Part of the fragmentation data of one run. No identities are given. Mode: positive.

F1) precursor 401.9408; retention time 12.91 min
# m/z | I (%)
129.9870 | 100
133.0021 | 42
283.2686 | 42
343.1429 | 34
354.2319 | 17
378.0603 | 19
399.1973 | 43
400.2039 | 35

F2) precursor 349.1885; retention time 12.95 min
# m/z | I (%)
143.8698 | 4
235.1248 | 10
240.0575 | 18
240.2364 | 21
346.9099 | 11
347.1707 | 17
349.1869 | 100

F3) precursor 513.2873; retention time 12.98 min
# m/z | I (%)
138.0667 | 21
158.9618 | 27
226.9585 | 100
240.9773 | 28
242.9287 | 33
255.9360 | 22
259.0689 | 31
307.9582 | 21
311.9314 | 23
327.0992 | 27
328.9085 | 21
379.3267 | 27
380.8399 | 19
456.8577 | 23
478.9274 | 22
502.9091 | 26
510.3585 | 27
510.5818 | 46
511.0421 | 19
511.2626 | 22
511.5725 | 22
511.6042 | 20

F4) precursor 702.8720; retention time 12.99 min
# m/z | I (%)
158.9645 | 12
200.9546 | 3
208.1085 | 2
217.9412 | 3
226.9540 | 100
227.9564 | 8
294.9414 | 9
309.1818 | 2
362.9312 | 20
362.9871 | 5
363.9357 | 4
364.9420 | 2
401.1003 | 3
417.1937 | 2
430.9178 | 4
546.9276 | 3
572.8400 | 2
574.8710 | 2
582.8674 | 2
665.8892 | 3
700.3344 | 2
700.8895 | 3

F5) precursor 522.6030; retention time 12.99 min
# m/z | I (%)
134.9995 | 2
158.9678 | 3
162.9444 | 2
183.0176 | 2
249.9129 | 2
252.1328 | 2
252.8822 | 2
256.2565 | 2
270.3149 | 2
284.3113 | 2
298.9068 | 2
317.2473 | 2
330.8786 | 2
337.9425 | 2
372.2436 | 2
387.2634 | 2
416.8361 | 2
431.2572 | 2
520.3476 | 2
520.6155 | 2
520.8206 | 2
522.6015 | 100

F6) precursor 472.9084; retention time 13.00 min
# m/z | I (%)
123.0463 | 59
129.9874 | 59
132.9677 | 42
132.9952 | 40
135.0026 | 82
136.0676 | 49
158.9632 | 51
171.0087 | 35
197.9740 | 47
200.9565 | 69
201.9561 | 31
226.9548 | 54
231.0655 | 44
243.0268 | 39
280.9021 | 46
330.8858 | 38
359.2237 | 47
371.2650 | 34
413.3086 | 47
442.7688 | 60
471.3313 | 100
471.3640 | 76

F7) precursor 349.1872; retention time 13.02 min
# m/z | I (%)
130.9262 | 4
158.9703 | 25
230.0622 | 21
275.1315 | 22
289.1641 | 19
338.4183 | 10
347.1656 | 23
349.1822 | 100

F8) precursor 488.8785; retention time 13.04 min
# m/z | I (%)
90.9810 | 29
129.9910 | 29
134.9995 | 26
158.9641 | 100
160.9689 | 24
162.9468 | 20
216.9283 | 34
217.0803 | 25
217.1067 | 34
218.9230 | 23
226.9533 | 21
232.9328 | 28
247.1363 | 24
258.9215 | 22
336.9481 | 22
366.8987 | 21
383.1309 | 24
421.2400 | 22
430.8564 | 24
486.5049 | 21
487.2866 | 24
487.3586 | 38

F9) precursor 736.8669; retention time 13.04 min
# m/z | I (%)
158.9646 | 100
218.9168 | 41
226.9562 | 100
228.9647 | 40
265.9693 | 36
266.9699 | 37
270.9836 | 52
294.9342 | 38
302.9703 | 42
339.3049 | 38
362.9309 | 43
363.9446 | 40
395.1082 | 34
401.9377 | 35
462.8823 | 38
463.1622 | 36
464.1993 | 35
498.9156 | 38
522.5972 | 57
597.3173 | 35
634.8667 | 35
702.8839 | 35

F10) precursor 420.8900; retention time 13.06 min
# m/z | I (%)
135.0041 | 19
150.1310 | 20
153.0494 | 14
158.9676 | 69
165.0879 | 14
216.9242 | 23
217.1214 | 10
218.9237 | 21
221.1161 | 16
226.9546 | 100
226.9995 | 15
227.9540 | 15
230.9293 | 10
231.0927 | 11
267.1195 | 10
294.9425 | 16
308.9054 | 15
313.1206 | 16
353.2722 | 21
404.0511 | 14
406.3065 | 13
419.2708 | 18

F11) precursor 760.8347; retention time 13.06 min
# m/z | I (%)
158.9670 | 30
184.0757 | 57
185.0749 | 19
216.9252 | 30
218.9179 | 29
226.9536 | 100
284.9022 | 19
286.9179 | 17
294.9427 | 22
336.9292 | 21
352.8976 | 28
354.8998 | 53
362.9347 | 38
420.8893 | 35
422.8824 | 20
555.8159 | 19
566.9224 | 17
570.8459 | 19
624.8395 | 18
706.8718 | 20
758.4440 | 35
758.9347 | 20

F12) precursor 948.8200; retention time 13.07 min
# m/z | I (%)
158.9703 | 27
189.1420 | 23
226.9543 | 100
327.8807 | 23
336.9408 | 27
404.9199 | 33
446.9033 | 23
472.9106 | 75
530.8735 | 27
540.8875 | 36
540.9219 | 24
567.8780 | 26
608.8790 | 40
633.4922 | 26
673.8915 | 36
674.7672 | 27
676.9039 | 26
744.7813 | 24
761.8508 | 25
805.7518 | 23
810.5834 | 52
863.0704 | 30

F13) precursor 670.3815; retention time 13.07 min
# m/z | I (%)
150.1310 | 29
158.9646 | 77
193.0873 | 23
200.9545 | 16
216.9237 | 16
226.9540 | 100
228.9617 | 16
242.9260 | 17
265.9650 | 37
336.9314 | 15
362.9352 | 25
364.9420 | 16
367.2419 | 20
430.9172 | 33
431.9251 | 17
462.8710 | 18
466.8659 | 16
559.8018 | 16
569.3871 | 16
576.8768 | 16
604.8607 | 17
670.3846 | 53

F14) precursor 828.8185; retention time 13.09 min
# m/z | I (%)
158.9629 | 43
216.9279 | 33
226.9563 | 100
227.9540 | 42
242.9260 | 69
294.9445 | 28
301.2234 | 26
303.1643 | 26
336.9305 | 41
352.9036 | 90
362.9383 | 50
419.8157 | 28
420.8883 | 73
421.8857 | 38
422.8874 | 51
487.9546 | 32
488.8757 | 81
488.9244 | 40
557.8776 | 26
774.8698 | 26
794.7566 | 26
824.9910 | 28

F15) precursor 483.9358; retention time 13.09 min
# m/z | I (%)
99.0949 | 19
158.9663 | 34
209.0800 | 24
218.9227 | 23
226.9522 | 100
239.1241 | 18
266.0991 | 19
298.9205 | 23
345.1403 | 19
345.9023 | 20
351.1820 | 19
352.9595 | 17
362.9297 | 18
392.0956 | 22
400.8651 | 20
441.3040 | 28
450.2374 | 23
468.3248 | 17
481.2865 | 19
481.3389 | 18
481.7451 | 21
482.3294 | 23

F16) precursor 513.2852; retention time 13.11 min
# m/z | I (%)
107.9685 | 36
125.0212 | 29
158.9654 | 57
174.9374 | 72
175.0348 | 43
207.0418 | 34
226.9546 | 100
230.9535 | 29
239.9630 | 33
242.9225 | 43
243.9367 | 40
251.0973 | 29
270.9846 | 32
312.0509 | 34
336.9346 | 31
381.2944 | 32
394.8865 | 33
460.8694 | 31
469.2469 | 29
470.2679 | 35
481.2647 | 37
482.8202 | 41

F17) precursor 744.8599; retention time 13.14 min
# m/z | I (%)
107.0482 | 10
158.9640 | 53
200.9545 | 74
201.9610 | 17
226.9528 | 61
243.9396 | 13
265.9601 | 12
270.9776 | 21
336.9290 | 100
362.9341 | 13
385.1866 | 12
404.9200 | 59
430.9134 | 14
434.8898 | 15
472.9091 | 31
474.9433 | 11
522.6033 | 13
582.8728 | 16
714.3894 | 24
714.4323 | 12
714.9438 | 11
741.3798 | 11

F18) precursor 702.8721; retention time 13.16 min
# m/z | I (%)
158.9664 | 10
226.9546 | 100
227.9560 | 4
228.9582 | 4
294.9437 | 11
295.9488 | 4
362.9311 | 23
363.9339 | 3
430.9217 | 13
498.9028 | 3

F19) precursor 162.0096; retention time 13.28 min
# m/z | I (%)
91.0512 | 32
97.9866 | 39
116.9426 | 51
116.9674 | 40
118.9657 | 47
119.0569 | 39
120.0775 | 43
122.0307 | 30
122.9514 | 47
130.9535 | 39
134.0980 | 100
135.1060 | 89
136.9349 | 29
140.9580 | 56
146.1008 | 46
148.1091 | 46
149.1196 | 51
152.9571 | 46
156.8944 | 30
158.9719 | 38
160.1015 | 12

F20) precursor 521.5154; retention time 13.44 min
# m/z | I (%)
177.1131 | 50
210.1201 | 50
232.1194 | 57
247.0268 | 69
364.8697 | 50
388.8434 | 78
395.4841 | 62
408.8556 | 56
421.4279 | 53
441.8396 | 52
442.8467 | 52
450.8965 | 51
451.4842 | 53
451.9905 | 52
460.5119 | 82
460.8138 | 54
473.7585 | 64
480.4655 | 58
480.5096 | 62
484.8207 | 81
498.4914 | 100
510.7992 | 58

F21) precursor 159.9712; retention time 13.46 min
# m/z | I (%)
101.9492 | 30
104.0487 | 66
116.0640 | 54
116.9338 | 54
118.9462 | 41
120.0775 | 60
122.9473 | 89
131.0629 | 45
134.9468 | 100
140.9590 | 51
145.0778 | 36
148.1769 | 45
149.9287 | 50
150.9515 | 40

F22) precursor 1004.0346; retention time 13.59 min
# m/z | I (%)
101.0719 | 43
168.0856 | 50
204.0838 | 92
215.1435 | 33
376.2206 | 48
642.6819 | 29
702.2495 | 24
753.6824 | 46
808.6581 | 38
818.0743 | 28
836.5808 | 40
854.9510 | 23
861.4458 | 48
888.5901 | 25
910.6099 | 18
937.7927 | 53
938.6096 | 40
943.9946 | 100
944.0684 | 35
944.1479 | 32
945.0087 | 43
946.0139 | 27

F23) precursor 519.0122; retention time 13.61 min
# m/z | I (%)
90.9848 | 44
146.0936 | 60
360.8588 | 49
386.4727 | 52
394.3885 | 59
397.8703 | 56
402.9717 | 46
416.1903 | 42
420.2032 | 57
420.9337 | 47
424.4648 | 49
428.3443 | 43
432.3242 | 69
432.4938 | 64
442.4897 | 100
445.8563 | 54
460.4977 | 47
468.1439 | 42
480.4891 | 53
484.9128 | 48
498.5011 | 59
507.5078 | 51

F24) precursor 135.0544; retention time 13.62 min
# m/z | I (%)
91.0569 | 22
94.0629 | 21
104.0508 | 27
106.0667 | 23
116.9370 | 33
118.0233 | 26
120.0799 | 59
121.0915 | 100
122.0197 | 31
124.0728 | 14
124.9767 | 25

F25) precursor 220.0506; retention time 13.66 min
# m/z | I (%)
97.9904 | 24
116.9555 | 32
120.9580 | 27
121.9648 | 26
122.9481 | 49
125.9352 | 25
128.9073 | 29
130.9740 | 23
134.9442 | 66
139.0060 | 25
140.0074 | 24
140.9613 | 36
148.9896 | 28
150.9197 | 23
151.0298 | 29
152.9530 | 100
156.9842 | 27
158.9694 | 46
160.9436 | 24
162.9393 | 28
176.9814 | 44
180.9744 | 24

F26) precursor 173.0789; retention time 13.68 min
# m/z | I (%)
88.9348 | 34
90.9753 | 34
106.9658 | 16
112.9569 | 28
113.9660 | 14
116.9297 | 32
122.9625 | 46
123.0176 | 35
134.9425 | 46
136.9558 | 52
138.9540 | 48
139.9556 | 35
140.9533 | 34
141.9545 | 34
147.9880 | 29
150.9173 | 44
153.9518 | 29
154.9461 | 20
156.9623 | 100
162.9139 | 30
162.9952 | 23
166.9573 | 21

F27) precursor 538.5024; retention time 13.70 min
# m/z | I (%)
288.1497 | 22
384.8312 | 22
386.4727 | 40
416.2634 | 26
422.8632 | 21
424.4823 | 22
432.8747 | 33
442.3167 | 21
442.4948 | 60
442.9893 | 25
451.4916 | 22
454.0842 | 25
471.8026 | 23
480.4789 | 25
489.4989 | 35
498.4964 | 100
498.6070 | 28
498.9955 | 39
499.4917 | 22
507.5002 | 58
518.5261 | 24
518.9934 | 27

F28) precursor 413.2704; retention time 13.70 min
# m/z | I (%)
144.0727 | 45
256.8942 | 45
267.8844 | 50
270.1367 | 48
273.9905 | 42
276.8902 | 62
280.9221 | 49
285.8738 | 43
287.8491 | 59
292.8204 | 43
294.9325 | 41
311.9208 | 41
312.8424 | 43
316.8551 | 95
316.8894 | 51
317.8503 | 41
331.8676 | 42
334.8719 | 62
350.8792 | 56
355.0227 | 43
356.8963 | 42
370.8863 | 100

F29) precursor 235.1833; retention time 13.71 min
# m/z | I (%)
101.9482 | 68
115.0051 | 100
120.0819 | 38
123.9576 | 52
136.9209 | 41
147.0332 | 38
158.9703 | 39
161.9627 | 44
162.9190 | 39
167.9159 | 71
168.9233 | 72
172.9583 | 42
180.9223 | 43
182.9368 | 44
193.9372 | 38
195.9128 | 56
198.9214 | 44
199.9558 | 40
200.9025 | 40
201.9476 | 43
210.9923 | 38
216.9416 | 38

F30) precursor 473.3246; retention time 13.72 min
# m/z | I (%)
200.0644 | 26
201.0592 | 23
203.0606 | 19
203.9294 | 20
277.8948 | 19
290.8451 | 24
293.8736 | 24
298.8861 | 21
304.8855 | 20
320.8377 | 22
322.8835 | 24
326.2179 | 27
337.3793 | 22
341.2984 | 20
347.8854 | 23
366.3690 | 22
372.8774 | 24
378.8572 | 24
390.8513 | 30
391.8159 | 20
429.8820 | 30
473.3236 | 100

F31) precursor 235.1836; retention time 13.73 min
# m/z | I (%)
97.0609 | 39
101.9502 | 54
112.9230 | 68
113.9665 | 74
138.9647 | 38
140.9595 | 37
152.9509 | 42
154.9535 | 38
158.9301 | 47
158.9732 | 59
160.9065 | 38
167.9205 | 54
176.9844 | 100
182.9341 | 38
186.9342 | 74
190.9032 | 38
190.9747 | 42
195.0002 | 41
198.9496 | 39
200.9547 | 47
203.9322 | 75
213.9367 | 45

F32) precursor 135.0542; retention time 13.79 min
# m/z | I (%)
106.0673 | 32
106.9658 | 11
116.9291 | 72
118.0687 | 35
118.9267 | 27
120.0813 | 61
120.9383 | 26
121.0908 | 100
122.9382 | 40
130.0918 | 47

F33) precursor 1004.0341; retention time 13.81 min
# m/z | I (%)
459.0298 | 14
711.7322 | 13
782.0884 | 14
785.2696 | 11
790.5431 | 6
812.5734 | 12
813.7595 | 8
826.8066 | 8
835.2229 | 14
845.9957 | 26
864.6146 | 14
866.6230 | 11
868.9036 | 15
894.5861 | 18
917.6017 | 15
929.0553 | 11
944.0001 | 100
945.0058 | 31
945.2061 | 5
948.3721 | 6
949.0280 | 8
955.9131 | 9

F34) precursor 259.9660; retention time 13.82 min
# m/z | I (%)
134.9440 | 21
136.9162 | 15
140.9662 | 21
142.9855 | 17
158.9710 | 25
172.9714 | 17
176.1266 | 17
194.9061 | 29
198.9218 | 16
199.9297 | 15
199.9980 | 19
200.9278 | 57
212.9230 | 15
214.9888 | 16
218.9396 | 29
221.9217 | 17
228.9255 | 17
230.9384 | 18
236.9490 | 100
239.9324 | 15
254.8895 | 19
254.9604 | 21

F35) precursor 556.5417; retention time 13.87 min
# m/z | I (%)
144.0797 | 29
416.8849 | 31
422.8714 | 29
441.9024 | 32
451.4951 | 29
451.9958 | 28
453.5034 | 29
457.4577 | 31
458.8720 | 30
480.4843 | 32
489.4945 | 51
498.4940 | 51
498.8914 | 28
499.0025 | 58
507.4896 | 56
507.9963 | 28
518.5232 | 100
519.0093 | 30
528.0143 | 32
528.5375 | 36
535.5334 | 31
537.3403 | 33

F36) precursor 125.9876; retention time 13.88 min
# m/z | I (%)
97.9590 | 100
99.2990 | 16
116.9323 | 72

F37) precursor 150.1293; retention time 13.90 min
# m/z | I (%)
91.0531 | 2
93.0696 | 3
94.0668 | 3
103.0544 | 3
104.0508 | 5
105.0540 | 5
106.0696 | 2
107.0738 | 2
108.0802 | 3
115.0564 | 2
116.0612 | 3
117.0567 | 3
118.0678 | 6
120.0821 | 19
122.0571 | 2
123.0662 | 3
133.0858 | 2
134.0986 | 36
134.9473 | 4
135.1057 | 100
136.1099 | 11
150.1271 | 9

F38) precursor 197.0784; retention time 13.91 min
# m/z | I (%)
92.9947 | 20
101.9502 | 18
115.0286 | 21
115.9247 | 20
117.9455 | 22
122.9473 | 21
134.9393 | 20
135.0087 | 20
137.0420 | 22
138.9522 | 56
139.0318 | 18
156.9650 | 85
157.9757 | 28
158.9714 | 56
160.9159 | 20
162.9495 | 21
166.9599 | 20
174.9757 | 100
175.9744 | 21
176.9821 | 47
192.9601 | 20
194.9001 | 22

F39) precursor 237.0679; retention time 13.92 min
# m/z | I (%)
96.9951 | 40
101.9507 | 34
115.0082 | 48
122.9504 | 26
123.9620 | 19
133.0179 | 32
134.9001 | 20
140.9615 | 31
147.9759 | 21
158.9691 | 51
161.0123 | 100
168.9281 | 23
168.9847 | 19
171.9808 | 22
174.9915 | 29
176.9825 | 35
177.0204 | 34
177.9877 | 20
179.0262 | 49
181.9851 | 21
185.9314 | 20
197.0063 | 20

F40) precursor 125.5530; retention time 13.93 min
# m/z | I (%)
97.9669 | 30
97.9933 | 100
106.0054 | 92
111.9523 | 39
111.9797 | 37
112.9696 | 29
113.9617 | 34
115.0085 | 75
116.9290 | 93
116.9770 | 10
116.9943 | 45
117.0438 | 48
118.9787 | 37

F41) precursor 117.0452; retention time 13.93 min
# m/z | I (%)
97.9906 | 100
113.9617 | 16
115.0068 | 39

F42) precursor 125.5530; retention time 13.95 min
# m/z | I (%)
97.9957 | 100
98.9978 | 44
102.9473 | 47
110.9732 | 67
111.9776 | 34
112.9675 | 49
113.9645 | 50
116.9337 | 53
122.0175 | 46

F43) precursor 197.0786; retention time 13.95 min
# m/z | I (%)
97.0060 | 23
100.9519 | 21
116.9318 | 41
118.0168 | 20
120.9528 | 18
121.0303 | 25
121.9516 | 21
122.9485 | 49
131.9758 | 19
132.9975 | 19
134.9468 | 31
138.9545 | 57
139.0318 | 23
140.9615 | 53
152.9534 | 29
156.9673 | 75
157.9689 | 27
158.9701 | 70
174.9759 | 100
176.9868 | 49
192.9573 | 25
192.9850 | 19

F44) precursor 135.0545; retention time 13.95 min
# m/z | I (%)
84.9619 | 39
88.9517 | 49
98.9800 | 52
103.0564 | 29
104.0467 | 42
112.9802 | 28
115.0094 | 35
116.0019 | 39
116.9316 | 35
120.0895 | 44
121.0892 | 100
124.9789 | 42

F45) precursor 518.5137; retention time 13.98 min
# m/z | I (%)
124.0861 | 55
263.1530 | 57
366.8644 | 51
377.8668 | 48
378.8230 | 51
395.4873 | 51
395.9988 | 53
399.2689 | 51
407.8276 | 62
413.3409 | 52
417.2832 | 49
420.9215 | 62
424.4731 | 59
426.8751 | 82
431.8443 | 50
433.9271 | 61
436.4056 | 57
451.4967 | 63
460.8394 | 100
472.8098 | 59
488.3327 | 62
507.4973 | 79

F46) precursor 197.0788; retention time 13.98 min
# m/z | I (%)
97.0021 | 19
103.0099 | 21
114.1488 | 19
120.9547 | 22
129.0814 | 17
132.9998 | 18
134.9370 | 15
138.9532 | 64
139.9544 | 16
140.9601 | 33
143.9485 | 21
148.9507 | 15
149.9068 | 17
156.9654 | 97
157.9599 | 22
158.9739 | 44
164.9984 | 20
174.9753 | 100
176.9330 | 17
176.9810 | 44
192.9877 | 15
194.9974 | 16

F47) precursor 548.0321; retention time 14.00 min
# m/z | I (%)
119.0352 | 49
135.0133 | 47
150.9857 | 47
376.3788 | 63
382.8894 | 53
412.8798 | 47
437.7745 | 52
442.4966 | 66
454.7842 | 48
454.8633 | 72
456.8535 | 53
459.7549 | 57
469.4840 | 65
473.5289 | 53
480.5009 | 70
483.8659 | 49
485.9476 | 59
498.5003 | 79
502.3290 | 60
519.0160 | 100
527.0167 | 54
527.1155 | 61

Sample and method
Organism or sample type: Homo sapiens
Instrument: maXis
Preparation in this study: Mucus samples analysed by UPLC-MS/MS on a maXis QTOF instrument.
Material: sinus mucus
Data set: CF sinusitis samples
Keywords: cystic fibrosis, sinusitis, sputum
